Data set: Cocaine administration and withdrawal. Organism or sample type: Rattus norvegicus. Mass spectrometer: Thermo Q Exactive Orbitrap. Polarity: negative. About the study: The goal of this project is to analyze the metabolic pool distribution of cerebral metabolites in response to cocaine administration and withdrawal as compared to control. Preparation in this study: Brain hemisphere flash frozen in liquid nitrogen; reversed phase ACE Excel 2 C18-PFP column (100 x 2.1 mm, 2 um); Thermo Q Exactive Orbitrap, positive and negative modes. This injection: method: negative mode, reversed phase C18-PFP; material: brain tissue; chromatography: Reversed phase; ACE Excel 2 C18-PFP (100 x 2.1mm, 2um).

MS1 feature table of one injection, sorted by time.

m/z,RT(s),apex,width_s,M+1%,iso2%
271.2,284,1.9e4,2,-,-
339.3,284,1.1e4,2,-,-
441.0,284,9.7e3,6,42,-
315.2,284,1.2e4,5,-,-
272.9,285,8.1e3,11,-,-
395.2,285,7.6e3,2,34,-
206.9,285,7.4e3,3,-,-
301.2,285,1.1e4,3,23,-
250.8,285,1.1e4,25,-,-
401.0,285,1.1e4,9,-,-
370.3,285,7.9e3,2,-,-
356.7,286,1.2e4,7,-,-
213.1,287,2.0e4,2,-,-
425.2,287,1.6e4,2,36,-
356.2,287,1.4e4,3,-,-
431.3,287,6.1e3,2,-,-
303.2,287,1.5e4,2,23,-
281.2,287,1.3e4,2,-,-
484.9,287,8.1e3,2,-,-
309.1,287,7.2e3,3,33,-
227.2,288,1.8e4,2,-,-
348.1,288,1.3e4,2,32,-
502.4,288,8.9e3,4,-,-
597.2,288,6.1e3,2,34,-
350.1,289,1.1e4,3,-,-
506.4,289,8.2e3,3,-,-
502.2,289,7.2e3,4,-,-
527.1,289,5.8e3,3,-,-
315.2,289,8.8e3,2,-,-
477.3,289,8.3e3,3,-,-
679.5,289,6.0e3,3,-,-
859.7,290,1.9e4,4,-,-
317.2,290,1.4e4,2,-,-
209.2,290,7.6e3,2,-,-
406.3,290,6.0e3,4,-,-
318.3,290,5.9e3,5,-,-
405.3,290,1.3e4,2,-,-
345.5,291,3.3e4,1,23,-
344.5,291,2.8e4,1,-,-
343.5,291,2.3e4,2,-,-
342.5,291,1.7e4,3,-,-
341.4,291,8.6e3,2,-,-
339.5,291,6.6e3,2,-,-
452.4,291,7.9e3,3,-,-
327.3,291,6.4e3,3,-,-
335.3,292,2.6e4,2,-,-
453.3,292,1.2e4,3,30,-
419.0,292,1.2e4,2,-,-
336.4,292,1.1e4,2,-,-
441.3,292,6.9e3,5,-,-
876.9,292,6.3e3,2,73,-
213.1,292,3.7e4,2,13,-
693.5,292,2.5e4,2,37,21
337.3,292,2.1e4,2,33,-
402.3,292,7.9e3,8,-,-
762.6,292,7.7e3,2,-,-
431.4,293,1.2e4,2,-,-
239.2,293,8.1e3,2,-,-
287.3,293,2.8e4,2,18,-
383.2,293,1.1e4,4,-,-
309.3,293,9.1e3,3,-,-
180.2,293,9.0e3,2,-,-
477.4,293,7.3e3,3,-,-
862.8,293,6.3e3,5,-,-
394.3,294,2.0e4,2,41,20
481.1,294,1.2e4,3,-,-
482.1,294,6.7e3,3,-,-
386.3,294,6.2e3,3,-,-
229.0,294,2.1e4,3,16,-
380.4,294,1.8e4,2,-,-
480.8,294,1.5e4,3,-,-
894.8,294,6.4e3,3,-,-
379.3,294,5.8e3,12,-,-
381.2,294,3.8e4,2,27,-
187.3,294,1.8e4,2,-,-
195.2,294,1.2e4,2,-,-
236.1,294,1.1e4,2,-,-
826.6,294,8.7e3,2,-,-
520.4,294,6.8e3,3,-,-
986.1,294,5.9e3,3,-,-
838.0,294,5.8e3,4,-,-
281.2,295,2.0e4,2,-,-
257.2,295,1.2e4,2,-,-
403.3,295,7.9e3,3,-,-
483.3,295,7.7e3,6,-,-
603.3,295,6.0e3,1,-,-
307.2,295,6.0e3,3,-,-
433.3,295,1.4e4,2,-,-
324.6,295,5.9e3,4,-,-
311.3,296,2.2e4,5,29,-
183.2,296,1.2e4,2,-,-
535.4,296,1.2e4,2,49,27
376.3,296,3.9e4,2,23,-
297.2,296,3.2e4,2,21,25
848.2,296,3.1e4,2,35,-
950.3,296,6.5e3,3,-,-
565.1,296,6.3e3,3,-,-
250.1,297,1.7e4,4,-,-
335.3,297,1.3e4,8,-,-
487.3,297,9.5e3,5,-,-
